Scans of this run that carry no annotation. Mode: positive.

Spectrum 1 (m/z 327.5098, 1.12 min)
167.084 24; 191.066 23; 199.058 100; 215.076 18; 231.074 55; 237.242 22; 274.273 45; 295.127 53; 307.934 39; 313.031 31

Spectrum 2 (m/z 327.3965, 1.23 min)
131.120 30; 199.036 58; 229.030 30; 230.049 25; 231.012 100; 246.063 19; 295.080 41; 307.956 70; 309.074 55; 311.258 21

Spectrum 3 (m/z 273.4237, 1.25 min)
175.009 15; 177.091 54; 203.028 100; 213.032 14; 221.018 29; 230.866 22; 231.090 40; 245.061 17; 255.079 21; 256.211 14

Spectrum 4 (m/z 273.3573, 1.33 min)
175.951 23; 177.084 86; 202.998 100; 203.157 16; 217.116 33; 221.003 66; 231.119 77; 241.077 17; 253.885 30; 255.111 44

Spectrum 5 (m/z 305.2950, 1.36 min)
177.073 5; 203.024 7; 204.044 5; 273.077 100; 274.055 16; 291.074 10; 291.995 6

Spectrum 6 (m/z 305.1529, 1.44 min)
203.064 5; 273.110 100; 274.106 15; 291.129 10

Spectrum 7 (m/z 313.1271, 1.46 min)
109.097 51; 123.024 45; 159.178 45; 162.959 46; 172.056 81; 237.177 48; 284.865 58; 293.171 70; 295.239 100; 296.272 47

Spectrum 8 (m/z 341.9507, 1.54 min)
163.155 45; 231.174 66; 266.303 43; 280.272 39; 294.002 61; 297.145 38; 315.168 65; 321.995 44; 323.237 100; 325.336 41

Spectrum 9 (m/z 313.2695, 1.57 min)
100.050 51; 121.008 97; 122.995 69; 200.241 62; 226.990 56; 249.005 58; 267.834 54; 268.966 61; 294.053 100; 294.678 98

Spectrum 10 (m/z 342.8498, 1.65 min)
109.030 52; 111.068 52; 115.085 45; 198.969 81; 229.162 48; 257.147 49; 307.085 100; 311.140 47; 324.064 96; 325.097 70

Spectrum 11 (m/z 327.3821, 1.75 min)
131.054 21; 198.928 100; 230.000 48; 231.023 51; 246.026 20; 284.054 26; 295.134 51; 299.134 27; 309.156 27; 311.178 29

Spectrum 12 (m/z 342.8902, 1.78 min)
199.107 96; 231.065 70; 232.021 53; 282.285 80; 285.283 93; 295.026 51; 302.804 46; 315.011 45; 322.983 44; 325.142 100

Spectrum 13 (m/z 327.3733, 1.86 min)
155.053 32; 199.009 98; 212.991 25; 229.032 45; 230.120 57; 231.101 100; 295.081 57; 299.121 22; 312.992 35; 313.984 53

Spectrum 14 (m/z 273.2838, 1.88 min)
107.138 6; 177.035 27; 198.928 9; 203.006 100; 221.005 17; 227.115 6; 231.191 18; 235.184 8; 237.086 7; 255.100 18

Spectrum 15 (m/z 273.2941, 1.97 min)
109.128 24; 177.042 14; 188.209 10; 203.009 100; 206.991 13; 220.994 28; 230.937 19; 232.240 12; 254.093 14; 254.966 28

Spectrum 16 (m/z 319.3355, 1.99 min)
211.002 43; 212.057 5; 241.014 8; 265.082 11; 283.071 22; 301.089 100; 302.121 10

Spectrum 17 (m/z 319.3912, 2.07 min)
177.008 4; 181.019 8; 211.070 26; 241.094 6; 265.048 8; 283.078 10; 301.063 100; 302.030 10

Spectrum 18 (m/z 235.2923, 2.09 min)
147.075 51; 157.057 26; 159.094 100; 175.131 53; 185.036 38; 189.103 65; 191.217 27; 203.158 43; 207.127 48; 216.990 23

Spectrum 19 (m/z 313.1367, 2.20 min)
123.126 78; 139.037 38; 169.009 100; 209.032 57; 213.202 40; 215.182 63; 257.108 51; 269.267 57; 277.178 35; 294.022 41

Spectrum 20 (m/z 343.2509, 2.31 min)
153.084 39; 179.022 38; 199.040 45; 229.967 30; 231.108 53; 283.033 31; 323.241 39; 324.116 30; 325.142 100; 326.160 58

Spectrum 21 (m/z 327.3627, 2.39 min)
103.116 22; 132.959 17; 191.021 40; 198.995 60; 228.999 18; 230.017 49; 231.029 100; 295.105 21; 307.959 40; 313.115 22

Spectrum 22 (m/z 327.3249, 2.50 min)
117.053 16; 131.035 33; 199.052 96; 200.041 26; 231.065 100; 266.919 30; 307.966 16; 309.004 50; 310.178 22; 312.926 30

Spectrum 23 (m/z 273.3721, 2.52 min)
139.074 14; 177.044 40; 189.084 21; 202.946 100; 220.998 20; 227.138 27; 231.108 41; 245.168 13; 256.044 22; 257.031 13

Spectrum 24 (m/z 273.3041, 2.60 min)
177.058 31; 184.897 11; 193.000 11; 202.996 100; 219.084 21; 220.993 64; 222.032 12; 228.090 15; 231.101 44; 245.272 36

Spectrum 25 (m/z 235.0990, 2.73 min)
130.953 34; 157.146 25; 159.024 91; 175.106 100; 179.079 46; 185.032 25; 189.148 35; 191.065 50; 203.021 37; 217.098 64

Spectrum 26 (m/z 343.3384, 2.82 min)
123.022 39; 199.022 32; 231.059 100; 247.272 37; 249.085 37; 285.252 55; 308.092 36; 311.112 46; 315.073 61; 326.140 57

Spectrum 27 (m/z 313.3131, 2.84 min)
113.053 20; 131.147 20; 157.991 23; 168.997 100; 201.165 22; 235.272 21; 251.022 20; 257.111 53; 294.083 20; 295.059 32

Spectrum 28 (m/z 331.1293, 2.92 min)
169.062 16; 199.016 4; 237.200 5; 313.097 100; 314.055 15; 314.239 4

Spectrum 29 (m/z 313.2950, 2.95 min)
109.003 19; 113.061 27; 133.003 25; 163.022 21; 169.037 100; 169.959 18; 257.289 31; 267.116 35; 296.206 27; 297.097 32

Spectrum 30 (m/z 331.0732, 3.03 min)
169.060 21; 313.071 100; 313.369 5; 314.084 17

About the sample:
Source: Fungi
Mass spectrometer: amaZon X
Preparation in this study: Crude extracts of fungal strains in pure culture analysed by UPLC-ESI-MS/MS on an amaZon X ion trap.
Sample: setting: root endosphere isolate; material: crude extract of pure fungal culture; method: UPLC-ESI-MS/MS, amaZon X
Title: Metabolomics-based chemotaxonomy of root endophytic fungi - UPLC-ESI-MS/MS dataset
MassIVE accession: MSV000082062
